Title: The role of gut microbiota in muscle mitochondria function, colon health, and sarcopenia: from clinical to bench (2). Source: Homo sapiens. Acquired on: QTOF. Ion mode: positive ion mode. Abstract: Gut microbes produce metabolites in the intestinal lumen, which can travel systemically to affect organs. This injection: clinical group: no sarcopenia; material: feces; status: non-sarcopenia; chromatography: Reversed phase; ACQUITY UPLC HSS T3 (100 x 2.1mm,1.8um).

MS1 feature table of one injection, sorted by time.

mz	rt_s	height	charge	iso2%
659.213	92	4.3e2	-	-
295.079	92	3.5e2	-	-
231.145	93	7.4e2	-	-
191.022	93	5.0e2	-	-
246.996	93	3.4e2	-	-
294.144	93	3.1e2	-	-
318.164	93	3.0e2	-	-
186.112	93	3.0e2	-	-
337.173	94	1.4e3	-	-
82.998	94	1.3e3	-	-
299.171	94	9.9e2	-	-
210.076	94	7.7e2	-	-
269.150	94	5.4e2	-	-
258.124	94	5.3e2	-	-
158.081	94	5.2e2	-	-
164.070	94	3.8e2	-	-
674.169	94	3.8e2	-	-
303.210	94	3.5e2	-	-
302.170	94	2.6e2	-	-
195.113	94	2.8e2	-	-
309.144	94	2.5e2	-	-
113.964	95	6.6e2	-	-
645.252	95	3.9e2	-	-
228.134	95	3.8e2	-	-
220.137	95	2.9e2	-	-
194.081	95	2.8e2	-	-
188.128	95	9.1e2	-	-
183.112	95	4.8e2	-	-
177.950	95	3.8e2	-	-
265.116	95	3.7e2	-	-
103.055	95	3.6e2	-	-
172.977	96	1.6e3	-	-
138.092	96	1.4e3	-	-
290.138	96	1.0e3	-	-
98.962	96	6.0e2	-	-
184.060	96	4.9e2	-	-
241.118	96	3.7e2	-	-
168.064	96	3.1e2	-	-
153.980	96	3.1e2	-	-
267.134	96	7.6e2	-	-
368.192	96	5.8e2	-	-
240.125	96	4.7e2	-	-
143.019	96	4.6e2	-	-
200.092	96	3.9e2	-	-
77.039	96	3.3e2	-	-
322.176	97	1.5e3	-	-
70.981	97	9.0e2	-	-
181.104	97	5.2e2	-	-
131.930	97	5.2e2	-	-
382.149	97	5.0e2	-	-
151.122	97	4.7e2	-	-
251.149	97	4.3e2	-	-
132.958	97	3.9e2	-	-
251.101	97	3.0e2	-	-
204.088	97	2.8e2	-	-
257.150	97	1.2e3	-	-
223.107	97	6.2e2	-	-
196.952	97	4.4e2	-	-
312.146	97	4.3e2	-	-
375.186	97	2.9e2	-	-
208.097	98	5.1e2	-	-
297.150	98	4.7e2	-	-
128.071	98	4.6e2	-	-
135.010	98	4.3e2	-	-
315.191	98	4.1e2	-	-
128.951	98	3.1e2	-	-
238.107	98	3.0e2	-	-
94.041	98	2.9e2	-	-
259.176	98	7.4e2	-	-
212.091	98	6.5e2	-	-
300.105	98	5.9e2	-	-
150.092	98	4.9e2	-	-
122.070	98	4.3e2	-	-
288.192	98	3.3e2	-	-
159.993	98	3.1e2	-	-
203.091	99	1.0e3	-	-
190.107	99	9.5e2	-	-
359.218	99	8.2e2	-	-
211.108	99	7.4e2	-	-
129.055	99	5.3e2	-	-
210.112	99	3.9e2	-	-
97.029	99	7.7e2	-	-
143.070	99	7.0e2	-	-
145.008	99	6.6e2	-	-
200.139	99	5.4e2	-	-
244.128	99	4.7e2	-	-
71.953	99	4.6e2	-	-
127.075	99	4.2e2	-	-
441.195	99	3.6e2	-	-
184.106	99	3.3e2	-	-
330.609	100	3.1e2	-	-
476.232	100	7.4e2	-	-
185.081	100	6.4e2	-	-
112.953	100	5.7e2	-	-
155.070	100	4.7e2	-	-
81.033	100	3.4e2	-	-
282.141	100	2.9e2	-	-
85.029	101	8.0e2	-	-
194.165	101	5.9e2	-	-
69.995	101	5.8e2	-	-
130.050	101	5.3e2	-	-
229.155	101	3.8e2	-	-
242.150	101	6.5e2	-	-
182.081	101	5.0e2	-	-
124.039	101	4.1e2	-	-
226.117	101	3.8e2	-	-
283.136	101	2.5e2	-	-
119.035	102	6.5e2	-	-
157.134	102	5.9e2	-	-
217.118	102	5.2e2	-	-
158.937	102	4.8e2	-	-
190.143	102	4.2e2	-	-
240.082	102	3.4e2	-	-
331.196	102	2.8e2	-	-
131.950	102	1.4e3	-	-
53.020	102	5.0e2	-	-
281.113	102	4.5e2	-	-
261.095	102	3.9e2	-	-
338.179	102	3.4e2	-	-
224.103	103	1.4e3	-	-
398.228	103	1.2e3	1	-
206.092	103	9.5e2	-	-
229.038	103	3.7e2	-	-
152.986	103	1.4e3	-	-
231.170	103	6.7e2	-	-
304.187	103	5.2e2	-	-
239.100	103	4.9e2	-	-
212.023	103	4.8e2	-	-
231.017	103	4.6e2	-	-
255.170	103	3.9e2	-	-
371.144	103	3.8e2	-	-
172.097	103	3.4e2	-	-
177.014	103	3.2e2	-	-
352.150	103	3.1e2	-	-
260.197	103	3.1e2	-	-
245.982	104	1.5e3	-	-
285.155	104	9.5e2	-	-
171.966	104	6.8e2	-	-
303.038	104	5.4e2	-	-
115.952	104	3.0e2	-	-
171.981	104	8.3e2	-	-
289.939	104	3.8e2	-	-
266.113	104	3.6e2	-	-
276.108	104	2.5e2	-	-
203.059	105	1.5e3	-	-
159.112	105	1.0e3	-	-
127.039	105	8.1e2	-	-
241.068	105	6.9e2	-	-
185.128	105	6.9e2	-	-
201.123	105	3.4e2	-	-
231.134	105	3.3e2	-	-
81.070	105	2.7e2	-	-
298.187	105	1.3e3	-	-
232.003	105	1.2e3	-	-
170.081	105	5.9e2	-	-
170.003	105	5.4e2	-	-
113.060	105	5.3e2	-	-
219.086	105	4.3e2	-	-
318.165	105	3.9e2	-	-
217.038	105	3.7e2	-	-
241.117	105	3.5e2	-	-
122.964	105	3.3e2	-	-
238.116	105	3.0e2	-	-
250.094	106	1.1e3	-	-
249.081	106	9.3e2	-	-
329.207	106	6.5e2	-	-
174.964	106	6.5e2	-	-
209.129	106	6.1e2	-	-
56.966	106	4.7e2	-	-
74.060	106	4.0e2	-	-
191.022	106	3.9e2	-	-
69.070	106	8.6e2	-	-
268.176	106	4.0e2	-	-
512.117	106	3.1e2	-	-
88.076	107	9.2e2	-	-
195.112	107	5.8e2	-	-
114.091	107	3.4e2	-	-
557.174	107	2.6e2	-	-
631.363	107	1.5e3	1	-
195.147	107	1.0e3	-	-
279.170	107	9.3e2	-	-
247.165	107	5.5e2	-	-
131.118	107	5.1e2	-	-
252.109	108	9.1e2	-	-
70.958	108	7.2e2	-	-
153.979	108	4.2e2	-	-
624.284	108	9.3e2	-	-
93.070	108	7.8e2	-	-
175.007	108	5.8e2	-	-
210.050	108	4.2e2	-	-
268.123	108	3.2e2	-	-
275.197	109	1.5e3	-	-
149.060	109	1.5e3	-	-
79.055	109	1.1e3	-	-
91.055	109	1.0e3	-	-
204.033	109	7.5e2	-	-
339.039	109	7.3e2	-	-
186.124	109	4.9e2	-	-
267.028	109	4.2e2	-	-
105.045	109	4.1e2	-	-
780.293	109	3.7e2	-	-
295.128	109	7.3e2	-	-
334.196	109	4.6e2	-	-
170.129	109	4.5e2	-	-
230.186	109	3.0e2	-	-
114.066	110	4.6e2	-	-
275.160	110	4.5e2	-	-
217.155	111	5.0e2	-	-
148.076	111	7.9e2	-	-
188.128	111	6.8e2	-	-
319.135	111	6.3e2	-	-
211.106	111	5.7e2	-	-
273.094	111	3.3e2	-	-
331.950	111	3.2e2	-	-
143.118	112	7.1e2	-	-
254.103	112	6.5e2	-	-
278.186	112	6.0e2	-	-
342.130	112	5.5e2	-	-
289.939	112	4.0e2	-	-
156.978	112	4.0e2	-	-
227.102	112	3.9e2	-	-
317.151	112	2.9e2	-	-
175.028	112	7.6e2	-	-
255.133	112	7.5e2	-	-
259.176	112	5.9e2	-	-
111.984	112	3.8e2	-	-
213.097	112	3.7e2	-	-
127.050	113	9.7e2	-	-
215.138	113	9.1e2	-	-
225.121	113	8.6e2	-	-
125.026	113	5.4e2	-	-
163.122	113	5.0e2	-	-
304.186	113	4.8e2	-	-
316.223	113	4.7e2	-	-
194.067	113	4.5e2	-	-
285.181	113	3.8e2	-	-
244.134	113	3.2e2	-	-
139.075	113	3.1e2	-	-
173.080	113	2.3e2	-	-
197.128	113	8.8e2	-	-
299.196	113	6.9e2	-	-
330.108	113	5.9e2	-	-
400.147	113	4.3e2	-	-
74.060	113	4.3e2	-	-
349.150	113	3.5e2	-	-
154.050	114	7.2e2	-	-
260.128	114	5.1e2	-	-
283.128	114	4.1e2	-	-
217.039	114	2.7e2	-	-
249.126	114	1.2e3	-	-
409.196	114	6.8e2	-	-
209.102	114	5.0e2	-	-
331.197	114	4.8e2	-	-
238.094	114	4.7e2	-	-
289.155	114	4.5e2	-	-
332.181	114	3.3e2	-	-
299.123	114	3.2e2	-	-
315.167	115	9.7e2	-	-
231.134	115	6.8e2	-	-
257.113	115	4.7e2	-	-
265.117	115	4.6e2	-	-
308.171	115	1.2e3	-	-
427.302	115	1.1e3	-	-
229.155	115	8.7e2	-	-
240.133	115	7.5e2	-	-
253.117	115	6.8e2	-	-
133.050	115	6.6e2	-	-
136.076	115	5.2e2	-	-
440.154	115	4.4e2	-	-
219.088	115	4.2e2	-	-
457.275	115	4.1e2	-	-
266.108	115	4.1e2	-	-
200.092	115	3.9e2	-	-
173.129	115	2.8e2	-	-
196.952	115	2.6e2	-	-
374.203	115	2.6e2	-	-
531.263	116	1.3e3	1	-
258.217	116	1.2e3	-	-
128.070	116	3.5e2	-	-
94.041	116	3.2e2	-	-
272.161	116	3.2e2	-	-
290.171	116	8.6e2	-	-
326.181	116	6.3e2	-	-
100.944	116	3.7e2	-	-
191.022	116	3.6e2	-	-
159.993	116	3.3e2	-	-
221.092	117	5.5e2	-	-
210.113	117	5.1e2	-	-
227.138	117	4.6e2	-	-
269.112	117	3.7e2	-	-
69.516	117	3.6e2	-	-
200.034	117	3.6e2	-	-
228.134	117	3.5e2	-	-
237.123	117	1.5e3	-	-
198.044	118	9.4e2	-	-
112.991	118	5.2e2	-	-
296.158	118	3.9e2	-	-
177.949	118	3.3e2	-	-
185.129	118	2.9e2	-	-
284.122	118	2.9e2	-	-
122.057	118	1.4e3	-	-
239.137	118	9.4e2	-	-
274.176	118	7.9e2	-	-
567.298	118	5.3e2	-	-
240.086	118	4.8e2	-	-
82.065	118	4.3e2	-	-
185.080	118	4.2e2	-	-
252.123	118	3.9e2	-	-
144.066	118	3.7e2	-	-
394.174	118	3.6e2	-	-
327.163	118	2.8e2	-	-
217.155	119	1.3e3	-	-
199.144	119	1.1e3	-	-
184.108	119	1.1e3	-	-
441.195	119	5.9e2	-	-
247.129	119	5.7e2	-	-
318.134	119	4.7e2	-	-
214.117	119	3.7e2	-	-
282.141	119	3.4e2	-	-
271.165	119	2.6e2	-	-
317.182	119	8.8e2	-	-
863.332	119	6.7e2	-	-
332.149	119	6.3e2	-	-
215.139	119	6.1e2	-	-
111.044	119	5.1e2	-	-
297.147	119	3.5e2	-	-
379.187	119	3.2e2	-	-
289.939	119	3.0e2	-	-
165.137	120	9.0e2	-	-
260.092	120	7.0e2	-	-
254.150	120	6.1e2	-	-
169.085	120	5.5e2	-	-
273.145	120	3.8e2	-	-
270.187	120	3.5e2	-	-
448.204	120	1.6e3	-	-
190.050	120	6.4e2	-	-
780.296	120	4.5e2	-	-
247.111	120	4.5e2	-	-
390.653	120	4.2e2	-	-
142.954	120	3.1e2	-	-
212.101	120	3.0e2	-	-
274.108	120	2.9e2	-	-
279.139	121	8.7e2	-	-
226.108	121	5.6e2	-	-
142.087	121	5.4e2	-	-
249.084	121	9.7e2	-	-
294.095	121	4.0e2	-	-
281.107	121	3.2e2	-	-
277.191	122	1.3e3	-	-
331.197	122	6.7e2	-	-
86.061	122	5.8e2	-	-
68.995	122	5.1e2	-	-
347.192	122	4.3e2	-	-
332.182	122	4.0e2	-	-
449.206	122	3.6e2	-	-
459.207	122	3.0e2	-	-
319.166	122	3.0e2	-	-
393.202	122	8.6e2	1	-
223.108	122	5.7e2	-	-
118.086	122	5.1e2	-	-
380.134	122	3.1e2	-	-
141.066	122	3.1e2	-	-
99.980	123	9.7e2	-	-
129.103	123	5.3e2	-	-
262.068	123	3.5e2	-	-
229.117	123	3.3e2	-	-
202.107	123	8.6e2	-	-
359.265	123	8.5e2	-	-
283.126	123	5.2e2	-	-
90.056	123	5.0e2	-	-
268.125	123	3.8e2	-	-
235.107	123	3.5e2	-	-
258.070	124	7.7e2	-	-
203.175	124	7.6e2	-	-
222.075	124	7.1e2	-	-
308.197	124	6.6e2	-	-
184.097	124	5.2e2	-	-
317.150	124	3.9e2	-	-
264.123	124	3.2e2	-	-
299.170	124	7.7e2	-	-
265.117	124	3.1e2	-	-
153.979	124	2.9e2	-	-
98.962	125	6.3e2	-	-
254.143	125	5.3e2	-	-
338.207	125	4.0e2	-	-
391.206	125	3.3e2	-	-
354.152	125	9.1e2	-	-
278.187	125	6.6e2	-	-
348.176	125	5.1e2	-	-
248.175	125	4.2e2	-	-
197.080	125	3.7e2	-	-
284.124	125	3.4e2	-	-
255.135	126	3.7e2	-	-
111.984	126	3.3e2	-	-
253.118	126	1.0e3	-	-
254.103	126	7.5e2	-	-
204.069	126	5.7e2	-	-
340.142	126	5.6e2	-	-
366.166	126	5.2e2	-	-
100.944	126	4.0e2	-	-
